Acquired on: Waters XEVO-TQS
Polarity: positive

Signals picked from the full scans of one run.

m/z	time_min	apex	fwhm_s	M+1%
539.918	8.60	5.5e6	32	-
710.566	8.65	9.4e6	247	-
622.875	8.65	7.7e6	82	-
539.982	8.65	7.5e6	16	-
755.179	8.65	7.3e6	22	-
564.114	8.65	7.3e6	76	-
535.181	8.65	7.2e6	28	-
150.509	8.65	6.9e6	51	-
563.922	8.65	6.6e6	47	-
535.373	8.65	6.5e6	22	-
754.795	8.65	6.5e6	41	-
650.334	8.65	5.9e6	47	-
754.410	8.70	1.2e7	250	-
149.612	8.70	1.1e7	111	-
798.447	8.70	1.1e7	256	-
754.474	8.70	9.9e6	244	-
753.770	8.70	9.1e6	228	-
584.405	8.70	8.2e6	130	-
562.193	8.70	7.9e6	38	-
540.110	8.70	7.7e6	41	-
120.930	8.70	6.9e6	85	-
535.437	8.70	6.2e6	22	-
490.757	8.70	6.0e6	28	-
239.818	8.70	5.6e6	32	-
578.644	8.75	9.8e6	247	-
666.656	8.75	9.8e6	196	-
540.494	8.75	8.5e6	85	-
579.028	8.75	6.6e6	92	-
562.001	8.75	6.2e6	32	-
623.002	8.75	6.0e6	38	-
496.070	8.75	5.8e6	22	-
710.950	8.75	5.8e6	51	-
534.925	8.75	5.7e6	28	-
446.397	8.81	1.1e7	247	-
666.848	8.81	7.6e6	60	-
562.065	8.81	7.5e6	19	-
540.046	8.81	7.3e6	44	-
496.326	8.81	7.1e6	54	-
401.715	8.81	7.1e6	54	-
651.998	8.81	6.8e6	35	-
607.960	8.81	6.5e6	89	-
534.797	8.81	6.4e6	28	-
535.309	8.81	6.3e6	44	-
667.168	8.81	6.3e6	60	-
606.104	8.81	6.2e6	38	-
711.142	8.81	6.2e6	76	-
583.957	8.81	5.8e6	35	-
652.190	8.81	5.6e6	85	-
534.605	8.86	1.1e7	244	-
540.302	8.86	8.1e6	158	-
540.366	8.86	8.1e6	165	-
562.578	8.86	7.5e6	41	-
607.896	8.86	7.5e6	32	-
121.186	8.86	7.1e6	41	-
518.474	8.86	6.6e6	16	-
608.216	8.86	6.6e6	44	-
579.220	8.86	6.0e6	22	-
534.989	8.86	5.8e6	32	-
666.720	8.91	9.4e6	136	-
445.693	8.91	8.8e6	130	-
496.454	8.91	7.4e6	16	-
446.589	8.91	7.1e6	89	-
445.629	8.91	6.0e6	47	-
584.597	8.91	5.9e6	16	-
518.602	8.91	5.9e6	60	-
358.441	9.02	5.4e6	25	-
667.040	9.07	6.8e6	63	-
686.563	9.28	1.1e7	60	-
686.627	9.28	1.1e7	70	-
686.883	9.28	1.1e7	22	-
686.755	9.28	1.1e7	13	-
687.075	9.28	1.0e7	19	-
687.139	9.28	9.5e6	19	-
686.819	9.33	1.1e7	13	-
798.959	9.33	9.2e6	16	-
798.831	9.39	1.1e7	32	-
761.707	9.39	1.1e7	13	-
798.895	9.39	1.1e7	13	-
798.511	9.39	1.1e7	266	-
798.767	9.39	1.1e7	19	-
799.023	9.39	1.1e7	16	-
799.151	9.39	1.1e7	13	-
798.639	9.39	1.1e7	278	-
799.279	9.39	9.0e6	13	-
542.094	9.49	9.9e6	19	-
542.030	9.49	9.6e6	19	-
542.222	9.54	1.2e7	28	-
542.606	9.54	1.1e7	16	-
542.670	9.54	1.1e7	16	-
842.355	9.81	1.1e7	13	-
842.227	9.81	1.1e7	13	-
842.419	9.86	1.1e7	16	-
842.163	9.86	1.1e7	13	-
842.291	9.86	1.0e7	19	-
754.090	9.91	1.1e7	22	-
754.346	9.91	1.0e7	22	-
754.026	9.91	9.9e6	19	-
754.410	9.91	9.8e6	16	-
686.819	9.91	8.5e6	22	-
754.218	9.97	1.1e7	16	-
754.474	9.97	9.7e6	16	-
768.300	10.02	1.1e7	13	-
768.364	10.02	1.1e7	13	-
683.362	10.07	1.0e7	158	-
768.236	10.07	1.0e7	13	-
768.556	10.07	9.9e6	19	-
797.295	10.18	1.1e7	13	-
797.359	10.18	1.1e7	13	-
810.800	10.23	1.1e7	22	-
537.229	10.23	1.1e7	63	-
810.032	10.23	1.1e7	19	-
797.423	10.23	1.1e7	16	-
536.973	10.23	1.1e7	95	-
809.968	10.23	1.0e7	16	-
797.679	10.23	9.6e6	16	-
796.975	10.28	1.0e7	19	-
797.743	10.28	1.0e7	16	-
577.876	10.28	9.5e6	79	-
760.491	10.28	9.5e6	38	-
534.029	10.34	1.1e7	98	-
824.305	10.39	1.0e7	19	-
824.753	10.39	9.4e6	22	-
537.037	10.44	1.1e7	35	-
537.165	10.44	1.0e7	22	-
824.433	10.44	1.0e7	28	-
824.241	10.44	1.0e7	19	-
622.234	10.44	1.0e7	123	-
824.689	10.49	1.1e7	28	-
622.298	10.49	9.8e6	35	-
824.625	10.49	9.7e6	19	-
536.845	10.55	1.1e7	57	-
709.925	10.55	9.8e6	136	-
831.474	10.55	8.4e6	19	-
709.862	10.60	1.1e7	63	-
536.397	10.60	1.1e7	85	-
686.627	10.65	1.1e7	35	-
609.369	10.65	1.1e7	177	-
490.181	10.65	9.8e6	60	-
760.427	10.70	9.3e6	73	-
401.779	10.70	8.4e6	28	-
577.812	10.76	9.8e6	28	-
536.461	10.76	9.6e6	25	-
687.203	10.76	7.9e6	28	-
832.434	10.76	7.7e6	16	-
578.452	10.81	8.9e6	41	-
534.157	10.86	1.0e7	63	-
686.947	10.86	9.5e6	44	-
832.306	10.86	8.3e6	32	-
709.733	10.97	8.9e6	19	-
709.798	10.97	8.8e6	47	-
686.755	11.02	1.0e7	130	-
686.819	11.07	9.9e6	155	-
536.717	11.07	9.8e6	32	-
710.374	11.07	8.8e6	19	-
832.690	11.13	8.9e6	25	-
832.114	11.18	1.1e7	60	-
430.393	11.23	9.3e6	41	-
533.965	11.23	8.5e6	38	-
832.562	11.28	9.3e6	32	-
710.246	11.34	9.2e6	44	-
430.201	11.34	9.1e6	104	-
612.441	11.44	9.7e6	82	-
832.434	11.44	9.4e6	25	-
536.525	11.44	9.1e6	63	-
621.978	11.44	8.9e6	44	-
389.489	11.44	8.3e6	28	-
832.050	11.50	1.1e7	82	-
687.011	11.50	9.8e6	89	-
489.925	11.55	9.9e6	35	-
430.457	11.60	1.1e7	22	-
831.666	11.60	1.1e7	28	-
686.563	11.60	1.0e7	174	-
832.498	11.60	9.8e6	22	-
832.818	11.60	9.8e6	41	-
401.779	11.60	9.7e6	101	-
430.265	11.65	9.3e6	54	-
832.754	11.65	9.0e6	16	-
533.901	11.65	8.4e6	28	-
537.229	11.71	9.4e6	35	-
622.042	11.81	7.9e6	25	-
686.947	11.87	1.1e7	79	-
488.645	11.87	9.9e6	57	-
389.425	11.87	9.6e6	171	-
389.361	11.87	9.5e6	54	-
334.884	11.87	9.5e6	41	-
389.040	11.87	9.5e6	92	-
490.181	11.87	9.3e6	35	-
687.139	11.87	8.4e6	38	-
571.219	11.92	9.1e6	95	-
571.091	11.92	8.3e6	51	-
571.475	11.97	8.8e6	127	-
569.875	11.97	8.4e6	41	-
571.027	11.97	8.1e6	28	-
571.283	11.97	8.0e6	123	-
831.922	12.02	1.0e7	70	-
534.413	12.02	8.5e6	28	-
389.489	12.02	8.5e6	89	-
388.784	12.08	1.1e7	117	-
578.132	12.08	9.0e6	32	-
686.627	12.08	8.5e6	82	-
